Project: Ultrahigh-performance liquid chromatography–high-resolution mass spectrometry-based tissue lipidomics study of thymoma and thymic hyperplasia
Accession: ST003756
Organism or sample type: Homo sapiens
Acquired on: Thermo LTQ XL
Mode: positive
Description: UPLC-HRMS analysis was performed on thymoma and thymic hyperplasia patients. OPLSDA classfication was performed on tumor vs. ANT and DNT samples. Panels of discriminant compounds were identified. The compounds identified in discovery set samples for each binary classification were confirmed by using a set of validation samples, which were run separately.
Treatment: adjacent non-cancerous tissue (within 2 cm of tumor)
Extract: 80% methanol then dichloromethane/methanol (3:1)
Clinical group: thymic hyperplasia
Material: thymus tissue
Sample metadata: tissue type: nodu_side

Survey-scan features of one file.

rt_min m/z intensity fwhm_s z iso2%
9.74 788.626 2.3e4 9 - -
9.76 746.578 7.6e4 7 - -
9.77 769.589 2.6e4 10 - -
9.79 843.592 1.2e4 17 - -
9.79 199.997 1.2e4 5 - -
9.80 796.588 2.2e4 7 1 -
9.80 787.574 1.3e4 7 - -
9.80 793.551 1.3e4 19 - -
9.82 746.642 4.6e4 16 1 -
9.82 747.580 2.3e4 21 - -
9.82 752.577 1.9e4 14 - -
9.82 771.586 1.7e4 10 - -
9.82 768.528 1.2e4 12 1 -
9.82 687.209 1.2e4 9 - -
9.83 823.638 1.2e5 20 1 -
9.83 882.604 2.0e4 30 - -
9.83 384.336 1.5e4 12 - -
9.85 661.559 5.5e4 14 1 -
9.85 818.600 1.8e4 7 - -
9.85 778.557 1.7e4 13 - -
9.85 804.589 1.2e4 9 - -
9.85 734.549 1.2e4 21 - -
9.86 754.575 1.0e5 13 1 -
9.88 524.539 3.0e4 12 1 -
9.88 137.045 2.0e4 19 - -
9.88 114.066 1.9e4 9 - -
9.88 810.645 1.3e4 16 - -
9.89 584.524 8.8e4 12 1 -
9.89 198.119 3.7e4 15 - -
9.89 780.591 2.7e4 18 1 -
9.89 804.572 1.9e4 21 - -
9.89 589.479 1.7e4 12 - -
9.89 687.575 1.5e4 15 - -
9.89 338.330 1.3e4 52 - -
9.89 606.518 1.2e4 5 - -
9.89 776.624 1.1e4 7 - -
9.91 605.453 1.8e4 14 1 -
9.91 429.511 1.6e4 10 - -
9.91 605.514 1.5e4 12 - -
9.91 744.620 1.4e4 14 - -
9.92 407.332 1.6e4 23 - -
9.94 686.571 2.8e4 17 - -
9.94 769.591 1.9e4 18 - -
9.94 842.589 1.8e4 22 - -
9.95 199.994 2.2e4 11 - -
9.95 814.642 1.9e4 12 - -
9.95 820.582 1.3e4 28 - -
9.97 740.559 2.7e4 12 1 -
9.97 813.546 2.3e4 14 - -
9.97 773.643 1.8e4 14 - -
9.98 406.329 7.9e4 23 - -
9.98 812.687 1.2e4 20 - -
10.00 788.626 1.6e4 11 - -
10.00 778.591 1.5e4 6 - -
10.00 747.632 1.2e4 19 - -
10.01 174.160 3.1e4 27 - -
10.03 791.580 1.7e4 6 - -
10.04 812.654 2.5e4 29 - -
10.04 812.574 1.8e4 10 - -
10.04 199.989 1.6e4 5 - -
10.04 767.686 1.5e4 31 - -
10.06 770.634 2.5e4 19 - -
10.06 384.337 2.2e4 13 - -
10.06 760.557 2.2e4 32 - -
10.06 933.892 1.3e4 10 - -
10.07 676.527 3.9e4 10 1 -
10.07 770.643 1.8e4 17 - -
10.07 735.592 1.4e4 7 - -
10.07 595.612 1.3e4 12 1 -
10.09 732.591 5.2e4 16 1 -
10.09 796.587 3.5e4 15 - -
10.10 848.650 7.0e4 14 1 15
10.10 770.536 2.1e4 13 - -
10.10 734.623 1.4e4 23 - -
10.12 746.568 3.7e4 13 - -
10.12 770.545 3.4e4 9 1 -
10.12 793.553 1.2e4 12 - -
10.13 630.527 1.1e4 10 - -
10.15 752.516 3.6e4 16 - -
10.15 771.627 2.7e4 24 - -
10.15 746.580 2.6e4 10 - -
10.15 603.496 1.4e4 7 - -
10.15 629.534 1.4e4 12 - -
10.15 384.361 1.2e4 30 - -
10.15 605.503 1.2e4 23 - -
10.16 752.482 2.7e4 11 - -
10.16 429.532 1.4e4 19 - -
10.16 799.960 1.4e4 30 - -
10.16 752.695 1.4e4 11 - -
10.16 787.644 1.1e4 27 - -
10.18 752.594 1.1e5 12 1 13
10.18 752.612 3.7e4 10 - -
10.18 786.576 2.4e4 20 1 -
10.18 752.652 2.4e4 13 - -
10.18 753.503 1.8e4 10 - -
10.18 868.525 1.5e4 16 - -
10.18 792.548 1.2e4 9 - -
10.18 723.599 1.2e4 30 - -
10.18 966.442 1.1e4 10 - -
10.19 752.533 1.1e5 13 1 -
